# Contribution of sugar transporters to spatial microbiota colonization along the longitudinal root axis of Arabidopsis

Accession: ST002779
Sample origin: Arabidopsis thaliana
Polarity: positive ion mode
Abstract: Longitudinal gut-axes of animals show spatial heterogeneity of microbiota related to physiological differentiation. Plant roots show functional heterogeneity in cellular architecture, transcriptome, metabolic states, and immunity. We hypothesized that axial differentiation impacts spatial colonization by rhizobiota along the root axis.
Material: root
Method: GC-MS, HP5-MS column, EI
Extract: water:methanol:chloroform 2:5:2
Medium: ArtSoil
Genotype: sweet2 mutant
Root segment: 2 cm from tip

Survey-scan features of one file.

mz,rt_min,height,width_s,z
132.0,11.80,6.9e3,3,-
84.0,11.80,6.9e3,2,-
105.0,11.80,6.6e3,2,-
102.0,11.80,3.5e3,3,-
114.0,11.80,2.0e3,2,-
159.0,11.80,1.9e3,2,-
205.0,11.80,1.7e3,3,-
250.1,11.81,8.4e3,2,1
144.0,11.81,2.4e3,2,-
116.0,11.81,2.7e3,3,-
158.0,11.81,1.6e3,2,-
153.0,11.82,2.9e3,2,-
83.0,11.82,2.4e3,2,-
243.0,11.82,1.8e3,4,-
187.0,11.82,1.9e3,2,-
369.1,11.82,1.8e3,1,1
204.0,11.82,1.6e3,2,-
66.9,11.83,2.6e3,4,-
272.0,11.83,2.0e3,2,-
71.1,11.88,1.1e4,2,-
98.0,11.88,1.7e3,3,-
85.1,11.88,8.7e3,2,-
99.1,11.88,3.5e3,2,-
113.0,11.88,2.8e3,3,-
159.1,11.93,1.5e4,2,1
116.0,11.93,9.8e3,2,-
143.0,11.93,3.1e3,2,-
204.0,11.93,1.9e3,2,-
244.0,11.93,1.8e3,2,-
236.0,11.93,1.7e3,2,-
261.1,11.93,1.6e3,2,-
118.0,11.93,4.8e3,3,-
259.0,11.93,2.0e3,2,1
141.0,11.93,1.9e3,2,-
189.0,11.93,1.7e3,2,-
221.0,11.93,3.0e3,2,1
233.0,11.93,2.5e3,2,-
291.1,11.93,2.0e3,2,-
423.1,11.93,1.6e3,2,1
191.0,11.94,6.5e3,2,1
231.1,11.94,6.2e3,2,-
157.0,11.94,3.3e3,2,-
393.2,11.94,3.0e3,2,1
232.1,11.94,1.9e3,2,-
144.0,11.94,1.7e3,2,-
305.1,11.94,2.3e3,2,-
333.1,11.94,1.9e3,2,-
321.1,11.94,1.9e3,2,-
175.0,11.94,1.7e3,4,-
218.0,11.95,3.4e3,3,-
373.0,11.95,1.7e3,1,1
155.0,11.96,2.2e3,4,-
253.0,11.98,1.7e3,5,-
363.1,11.98,1.7e3,2,-
344.1,11.98,1.7e3,2,-
243.0,11.99,1.8e3,7,-
227.1,11.99,4.4e3,3,-
66.9,11.99,2.3e3,17,-
283.0,11.99,5.8e3,4,1
225.0,11.99,1.8e3,4,-
281.0,11.99,1.7e3,3,-
129.0,12.00,4.4e3,5,-
217.1,12.01,6.9e3,3,-
204.0,12.01,2.0e3,2,-
157.0,12.02,4.8e3,2,-
233.1,12.02,1.6e3,2,-
156.0,12.03,5.9e3,2,-
327.1,12.04,2.8e3,2,-
254.0,12.04,1.8e3,1,-
244.1,12.07,3.3e3,3,-
295.1,12.07,2.8e3,2,1
310.1,12.07,2.3e3,2,1
218.1,12.08,2.0e3,2,-
217.1,12.08,6.7e3,2,-
159.0,12.12,2.2e3,2,-
142.0,12.13,2.9e3,2,-
174.0,12.17,3.6e3,2,-
113.0,12.17,3.4e3,2,-
321.1,12.17,2.1e3,2,-
84.0,12.18,1.5e4,2,-
100.0,12.18,1.1e4,2,-
363.1,12.18,8.6e3,2,1
204.1,12.18,8.2e3,2,1
140.0,12.18,4.0e3,2,-
101.0,12.18,3.9e3,4,-
274.1,12.18,3.5e3,2,-
114.0,12.18,3.2e3,2,-
203.0,12.18,2.9e3,2,-
202.0,12.18,2.5e3,2,-
218.1,12.18,1.3e4,2,1
133.0,12.18,1.1e4,2,-
258.1,12.18,7.5e3,2,1
221.0,12.18,3.7e3,2,-
214.0,12.18,1.9e3,2,-
244.1,12.18,1.9e3,2,-
190.0,12.18,1.8e3,2,-
216.0,12.18,1.7e3,2,-
320.1,12.18,4.0e3,1,-
115.0,12.18,3.9e3,3,-
154.0,12.18,2.0e3,2,-
